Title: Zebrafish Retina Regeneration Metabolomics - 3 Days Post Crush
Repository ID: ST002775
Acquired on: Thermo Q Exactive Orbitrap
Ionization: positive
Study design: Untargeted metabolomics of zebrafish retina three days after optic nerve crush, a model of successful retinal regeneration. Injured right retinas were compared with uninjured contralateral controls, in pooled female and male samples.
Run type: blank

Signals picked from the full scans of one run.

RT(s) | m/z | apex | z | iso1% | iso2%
502 | 192.138 | 2.6e4 | - | - | -
502 | 108.056 | 2.5e4 | - | - | -
504 | 252.911 | 3.5e4 | - | - | -
504 | 144.102 | 2.6e4 | - | - | -
504 | 109.065 | 2.6e4 | - | - | -
504 | 256.300 | 2.3e4 | - | - | -
505 | 161.980 | 3.3e4 | - | - | -
505 | 230.929 | 3.2e4 | - | - | -
505 | 252.188 | 2.0e4 | - | - | -
506 | 257.977 | 3.5e4 | - | - | -
506 | 248.942 | 2.6e4 | - | - | -
506 | 216.951 | 2.5e4 | - | - | -
506 | 193.107 | 2.3e4 | - | - | -
506 | 283.263 | 2.2e4 | - | - | -
507 | 229.967 | 4.9e4 | - | - | -
507 | 242.961 | 4.7e4 | - | - | -
507 | 216.000 | 4.7e4 | - | - | -
507 | 265.015 | 4.6e4 | - | - | -
507 | 239.016 | 4.6e4 | - | - | -
507 | 110.971 | 4.5e4 | - | - | -
507 | 239.966 | 4.4e4 | - | - | -
507 | 188.941 | 3.9e4 | - | - | -
507 | 217.103 | 3.9e4 | - | - | -
507 | 240.928 | 3.6e4 | - | - | -
507 | 255.939 | 3.2e4 | - | - | -
507 | 194.059 | 2.9e4 | - | - | -
507 | 75.100 | 2.7e4 | - | - | -
507 | 393.291 | 2.6e4 | - | - | -
507 | 141.006 | 2.1e4 | - | - | -
508 | 284.938 | 4.2e4 | - | - | -
508 | 207.986 | 3.5e4 | - | - | -
508 | 82.538 | 2.9e4 | - | - | -
509 | 256.928 | 3.6e4 | - | - | -
509 | 266.927 | 3.6e4 | - | - | -
510 | 308.915 | 3.7e4 | - | - | -
510 | 300.892 | 3.4e4 | - | - | -
510 | 330.881 | 3.2e4 | - | - | -
510 | 253.216 | 2.5e4 | - | - | -
510 | 122.060 | 2.4e4 | - | - | -
510 | 177.127 | 2.4e4 | - | - | -
512 | 322.927 | 4.8e4 | - | - | -
512 | 152.958 | 4.1e4 | - | - | -
512 | 188.128 | 2.6e4 | - | - | -
513 | 123.044 | 2.4e4 | - | - | -
513 | 179.143 | 2.1e4 | - | - | -
514 | 204.123 | 2.7e4 | - | - | -
514 | 115.088 | 2.5e4 | - | - | -
515 | 200.974 | 2.8e4 | - | - | -
515 | 159.157 | 2.2e4 | - | - | -
516 | 130.050 | 2.6e4 | - | - | -
516 | 139.123 | 2.3e4 | - | - | -
516 | 179.064 | 2.3e4 | - | - | -
516 | 136.062 | 2.1e4 | - | - | -
517 | 120.966 | 3.3e4 | - | - | -
517 | 159.102 | 2.3e4 | - | - | -
518 | 141.127 | 3.5e4 | - | - | -
518 | 160.097 | 2.4e4 | - | - | -
519 | 207.972 | 3.9e4 | - | - | -
520 | 222.889 | 4.1e4 | - | - | -
520 | 306.894 | 3.6e4 | - | - | -
520 | 172.106 | 2.7e4 | - | - | -
520 | 240.092 | 2.6e4 | - | - | -
521 | 135.003 | 3.4e4 | - | - | -
521 | 151.950 | 3.2e4 | - | - | -
521 | 243.942 | 3.0e4 | - | - | -
521 | 75.056 | 2.4e4 | - | - | -
522 | 254.899 | 3.0e4 | - | - | -
522 | 115.088 | 2.4e4 | - | - | -
523 | 332.842 | 2.6e4 | - | - | -
523 | 115.131 | 2.4e4 | - | - | -
523 | 218.920 | 2.3e4 | - | - | -
523 | 168.919 | 2.3e4 | - | - | -
524 | 136.073 | 3.1e4 | - | - | -
524 | 256.263 | 2.2e4 | - | - | -
524 | 193.107 | 2.0e4 | - | - | -
525 | 131.070 | 2.8e4 | - | - | -
527 | 355.019 | 4.9e4 | - | - | -
527 | 200.041 | 3.2e4 | - | - | -
527 | 300.905 | 2.7e4 | - | - | -
527 | 141.164 | 2.3e4 | - | - | -
527 | 234.956 | 2.3e4 | - | - | -
528 | 236.907 | 3.6e4 | - | - | -
528 | 377.001 | 3.2e4 | - | - | -
528 | 186.149 | 2.9e4 | - | - | -
528 | 393.291 | 2.6e4 | - | - | -
529 | 200.974 | 4.4e4 | - | - | -
529 | 388.022 | 3.7e4 | - | - | -
529 | 160.097 | 2.7e4 | - | - | -
529 | 242.284 | 2.2e4 | - | - | -
529 | 256.300 | 2.2e4 | - | - | -
530 | 304.894 | 5.1e4 | - | - | -
530 | 130.056 | 4.1e4 | - | - | -
530 | 162.058 | 3.0e4 | - | - | -
530 | 162.112 | 2.9e4 | - | - | -
530 | 274.900 | 2.8e4 | - | - | -
530 | 172.097 | 2.6e4 | - | - | -
530 | 82.945 | 2.5e4 | - | - | -
530 | 174.112 | 2.3e4 | - | - | -
530 | 108.045 | 2.1e4 | - | - | -
531 | 271.227 | 2.6e4 | - | - | -
